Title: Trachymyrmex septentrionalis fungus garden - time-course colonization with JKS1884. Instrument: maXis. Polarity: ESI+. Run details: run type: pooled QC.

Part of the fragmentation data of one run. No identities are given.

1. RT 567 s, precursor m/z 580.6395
strong (>30%): 578.653 580.636
medium (5-30%): 239.234 267.266 268.301 282.278 282.311 284.327 295.300 296.335 297.338 299.302 300.324 324.364 352.392 563.621 578.575
weak (<5%): 112.128 296.258 296.298 298.349 324.288 324.336 325.354 326.379 327.369 340.385 352.342 356.390 562.633

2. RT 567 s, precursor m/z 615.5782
strong (>30%): 615.581
weak (<5%): 209.074 268.293 284.340 301.285 311.337 333.075 337.359 339.366 379.102 557.472

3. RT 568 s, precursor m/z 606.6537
strong (>30%): 606.656
medium (5-30%): 267.268 296.331 323.325 352.393
weak (<5%): 111.122 125.082 151.105 235.120 242.292 268.277 282.313 284.334 285.331 295.293 297.333 298.315 299.302 309.300 310.302 324.335 327.370 328.339 340.390 354.371 520.559 549.581 590.658 591.671 604.578 604.637 604.674

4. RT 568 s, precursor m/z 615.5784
strong (>30%): 615.579
weak (<5%): 191.033 287.989 613.564 613.613

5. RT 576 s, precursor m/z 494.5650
strong (>30%): 494.561
medium (5-30%): 125.088 201.868 240.266 268.295 279.165 298.308 300.326 316.791 336.802 338.382 354.808 375.191
weak (<5%): 238.217 296.336 309.815 310.830 319.806 343.807

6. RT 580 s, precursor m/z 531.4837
strong (>30%): 531.483
medium (5-30%): 125.134 180.074 183.072 282.305 283.091 446.759

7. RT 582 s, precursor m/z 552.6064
strong (>30%): 296.331 356.388 550.623 552.605
medium (5-30%): 267.268 284.329 297.338 298.345 300.323 357.383 534.599
weak (<5%): 280.302 282.314 338.378 535.600

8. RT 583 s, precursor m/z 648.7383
strong (>30%): 648.734
medium (5-30%): 646.729
weak (<5%): 125.134 170.163 201.127 282.276 293.278 310.348 320.310 324.326 327.324 328.358 340.402 341.339 354.394 357.382 592.663 594.671

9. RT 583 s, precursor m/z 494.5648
strong (>30%): 494.564
medium (5-30%): 226.950 255.131 283.260 284.331 300.336 318.788 326.819 354.810 361.785 492.548
weak (<5%): 296.317 324.818 343.830 363.784 365.175 437.196 492.496

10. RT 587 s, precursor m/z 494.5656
strong (>30%): 494.564
medium (5-30%): 191.083 226.896 242.287 251.138 254.279 256.298 284.331 296.334 300.324 301.327 324.355 332.840 336.801 339.814 344.837 381.788 408.455 492.557

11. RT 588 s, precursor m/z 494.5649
strong (>30%): 494.563
medium (5-30%): 149.029 196.209 226.875 268.304 297.332 300.327 316.849 318.798 337.810 338.377 352.815 354.812 381.798 428.789 492.551
weak (<5%): 253.050 256.271 394.174 478.547

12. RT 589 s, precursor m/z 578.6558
strong (>30%): 578.656
medium (5-30%): 267.268 268.301 270.317 282.311 296.299 296.332 300.329 324.359 326.375 576.647
weak (<5%): 105.074 132.111 256.305 268.267 269.302 270.273 272.302 276.276 281.290 284.325 295.296 297.328 299.310 301.332 309.159 311.360 338.376 352.393 356.393 408.421 562.650 563.628 577.066

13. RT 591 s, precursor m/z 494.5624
strong (>30%): 494.563
medium (5-30%): 102.133 118.125 125.140 145.099 153.128 175.077 184.208 190.905 226.221 227.028 241.276 270.317 281.101 284.335 300.330 310.340 311.356 318.789 336.803 337.790 338.376 354.831 380.811 381.799 407.247 408.789 408.824 426.816 444.836 453.784

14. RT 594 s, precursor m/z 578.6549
strong (>30%): 578.653
medium (5-30%): 268.301 295.298 296.328 300.326 324.363 326.371 576.646
weak (<5%): 97.106 111.121 195.104 198.215 207.156 235.236 239.178 270.322 282.315 283.313 284.327 294.169 297.326 298.306 310.347 322.369 323.332 328.352 340.401 352.385 356.365 385.382 408.445 426.464 519.101 562.584 562.626 576.596

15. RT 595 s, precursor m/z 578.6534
strong (>30%): 578.659
medium (5-30%): 267.264 296.332 300.324 324.362 326.378 576.648
weak (<5%): 97.108 240.247 245.063 254.285 257.129 265.137 268.299 269.314 270.312 272.306 282.287 282.313 284.321 295.305 296.279 298.315 298.344 306.113 310.310 323.331 325.362 327.385 329.357 330.981 352.394 356.383 359.251 377.378 562.631

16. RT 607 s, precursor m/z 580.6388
strong (>30%): 578.658 580.632
medium (5-30%): 268.302 282.316 284.332 296.330 300.327 324.365 352.397
weak (<5%): 239.241 270.313 282.286 295.304 296.286 297.337 301.324 323.325 325.362 340.394 494.559 539.407 562.621 563.630

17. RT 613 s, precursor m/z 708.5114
strong (>30%): 495.264 496.269 551.326 552.329 607.388 608.394 663.453
medium (5-30%): 300.324 439.200 440.199 497.271 553.332 609.398 664.460 665.445
weak (<5%): 495.198

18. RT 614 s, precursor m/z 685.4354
strong (>30%): 685.436

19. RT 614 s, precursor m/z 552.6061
strong (>30%): 296.332 356.387 550.627 552.603
medium (5-30%): 267.268 282.316 284.327 297.326 300.325 301.327 338.383 357.392 534.595 535.597
weak (<5%): 240.274 268.268 271.283 324.362 348.988 358.395 533.549 550.538 550.756

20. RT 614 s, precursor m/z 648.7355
strong (>30%): 648.736
medium (5-30%): 328.351 329.359 592.725 593.677 646.724
weak (<5%): 109.104 170.190 206.059 324.361 338.375 440.448 592.671 608.012 645.445

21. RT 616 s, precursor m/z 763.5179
strong (>30%): 101.076 102.132
medium (5-30%): 98.077 101.122 102.078 184.076 236.152 320.213 498.374 500.412 502.410
weak (<5%): 189.165 239.230 474.360 483.471

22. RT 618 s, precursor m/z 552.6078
strong (>30%): 296.332 356.386 550.626 552.605
medium (5-30%): 267.269 268.274 282.315 297.331 357.387 534.585
weak (<5%): 124.092 268.302 284.329 298.307 300.327 310.341 338.377 535.599

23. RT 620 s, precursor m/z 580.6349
strong (>30%): 300.327 578.653 580.636
medium (5-30%): 242.303 256.297 267.264 268.302 281.285 282.278 282.315 284.326 295.302 296.331 297.336 298.314 301.337 310.355 324.363 338.378 340.391 341.401 352.404
weak (<5%): 109.101 268.265 269.295 270.309 311.283 314.306 323.322 328.358 356.389 357.389 525.582 537.523 562.667 577.633

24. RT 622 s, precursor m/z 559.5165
strong (>30%): 559.513
weak (<5%): 106.071 115.970 219.171 284.327 311.320 324.359 557.376

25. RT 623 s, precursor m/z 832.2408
strong (>30%): 225.045 239.096 299.061 300.059 355.069
medium (5-30%): 149.045 167.056 168.059 221.090 223.066 240.097 261.223 281.052 285.010 286.005 287.007 301.058 303.016 344.972 356.068 357.064 358.081 359.025 360.041 369.114 373.080 415.036 416.038 417.038 418.996 419.993 420.995 429.088 433.048 504.123 718.569

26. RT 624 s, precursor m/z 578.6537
strong (>30%): 282.278 578.657
medium (5-30%): 239.236 281.293 282.315 299.304 300.331 324.359 326.378 352.392 576.654
weak (<5%): 97.107 242.925 256.275 268.296 270.249 270.316 284.322 295.299 296.304 296.334 297.346 309.234 310.304 319.159 324.391 325.381 327.377 338.379 356.359 419.244 455.187 532.558 537.523 562.622

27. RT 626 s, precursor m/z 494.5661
strong (>30%): 494.562
medium (5-30%): 242.259 257.053 284.328 300.328 338.376 444.131
weak (<5%): 207.047 242.297 269.304 272.296 285.334 301.807 318.786 328.374 365.192 386.401 435.214

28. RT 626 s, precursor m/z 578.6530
strong (>30%): 578.662
medium (5-30%): 267.272 268.303 270.311 271.320 281.291 282.277 284.334 296.327 299.306 300.328 324.359 326.373 576.641
weak (<5%): 95.095 137.142 183.205 254.279 270.272 272.281 280.264 282.317 295.307 297.336 301.326 310.290 323.333 325.371 352.395 454.477 495.216 509.213 562.609 563.628

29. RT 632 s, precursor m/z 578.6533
strong (>30%): 578.658
medium (5-30%): 267.266 270.320 282.279 284.334 295.292 296.326 300.328 324.366 326.376 352.396 576.635
weak (<5%): 95.092 240.241 242.275 268.291 271.271 282.316 283.327 285.328 295.260 298.300 299.267 299.317 301.326 312.359 321.324 323.329 325.363 340.359 340.391 341.398 408.360 535.215 562.625 575.429

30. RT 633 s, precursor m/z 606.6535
strong (>30%): 606.654
medium (5-30%): 267.267 284.296 284.332 296.328 323.330 340.391 352.395 590.654 604.676
weak (<5%): 109.102 188.142 215.021 231.093 268.150 268.285 272.302 282.319 285.294 285.349 297.345 298.309 300.321 324.334 326.375 328.357 336.145 338.315 338.373 353.393 354.400 356.390 357.376 370.372 591.665 603.610

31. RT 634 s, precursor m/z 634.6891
strong (>30%): 634.685
medium (5-30%): 95.093 99.119 123.120 282.311 295.302 296.304 319.258 324.362 326.374 327.380 340.351 352.388 356.388 378.352 631.410 632.559 632.660 632.714 633.126
weak (<5%): 225.225 312.362 356.418

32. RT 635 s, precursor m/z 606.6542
strong (>30%): 606.655
medium (5-30%): 267.268 284.292 296.330 323.329 352.392 590.661 604.637
weak (<5%): 109.108 268.271 271.327 274.228 282.310 285.299 285.323 297.332 298.316 300.323 310.317 324.350 326.392 328.350 338.373 340.396 341.359 342.298 352.335 353.382 354.286 356.376 588.602 591.659 603.406 604.414 604.560

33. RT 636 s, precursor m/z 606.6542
strong (>30%): 606.655
medium (5-30%): 267.266 284.292 296.334 323.329 352.390 604.668
weak (<5%): 109.109 135.117 268.268 269.194 269.295 271.314 272.283 282.310 284.329 285.301 295.321 296.276 297.345 298.307 300.291 300.322 306.271 312.316 324.327 340.405 353.395 370.386 403.299 549.296 567.424 590.657 603.626 604.622

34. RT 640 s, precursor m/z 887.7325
strong (>30%): 181.050 240.060 377.264 436.274 449.282 461.359 573.486 715.590 887.734
medium (5-30%): 195.111 253.071 265.138 295.119 319.218 323.150 337.238 378.271 391.282 437.365 450.279 451.288 462.364 463.301 491.339 505.354 533.373 547.400 574.488 631.483 632.501 645.500 716.594 745.608 746.595 869.717 870.721

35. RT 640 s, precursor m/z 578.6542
strong (>30%): 578.654
medium (5-30%): 239.237 256.300 267.268 268.299 270.310 282.320 295.300 296.300 296.339 298.319 300.327 301.329 310.314 323.330 324.366 326.391 340.391 352.387 562.630 576.639
weak (<5%): 125.116 198.216 258.278 282.288 284.306 284.329 285.333 299.308 329.359 338.370 357.387 492.545 563.647 576.551

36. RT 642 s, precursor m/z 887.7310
strong (>30%): 240.064 377.264 449.285 461.356 462.360 573.485 715.586 887.732
medium (5-30%): 181.049 195.062 253.064 319.227 351.177 391.283 436.281 437.361 450.299 463.301 477.322 489.361 491.331 505.348 520.364 533.379 551.506 574.491 631.487 632.495 645.515 646.503 659.531 716.601 717.593 745.596 747.609 870.724

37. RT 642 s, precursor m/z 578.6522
strong (>30%): 578.654
medium (5-30%): 267.271 270.314 282.312 284.324 295.301 296.326 300.317 326.376 562.617 575.612 576.652
weak (<5%): 179.176 250.256 256.240 268.269 268.302 277.147 277.181 282.274 284.300 301.331 324.343 324.367 352.399 426.479 576.790

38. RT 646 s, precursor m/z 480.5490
strong (>30%): 480.549
medium (5-30%): 140.082 181.084 243.234 282.313 286.306 315.189
weak (<5%): 109.107 156.178 227.038 257.309 284.330 313.181

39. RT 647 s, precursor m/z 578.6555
strong (>30%): 578.654
medium (5-30%): 268.290 270.317 282.274 284.327 295.299 296.331 300.325 324.360 325.372 326.381 352.393 576.637
weak (<5%): 95.090 97.109 126.129 149.132 235.095 267.245 267.270 269.299 282.321 283.323 291.119 312.378 328.352 338.381 349.203 356.381 377.250 491.224 562.596 562.631 563.655 575.406 576.427

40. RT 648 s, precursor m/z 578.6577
strong (>30%): 578.654
medium (5-30%): 239.239 268.297 270.308 282.278 282.310 295.291 296.327 300.326 312.361 324.358 562.618 576.646
weak (<5%): 109.099 111.123 214.218 277.137 284.293 284.341 310.316 326.331 326.378 329.377 338.384 352.398 367.206 549.629 563.628
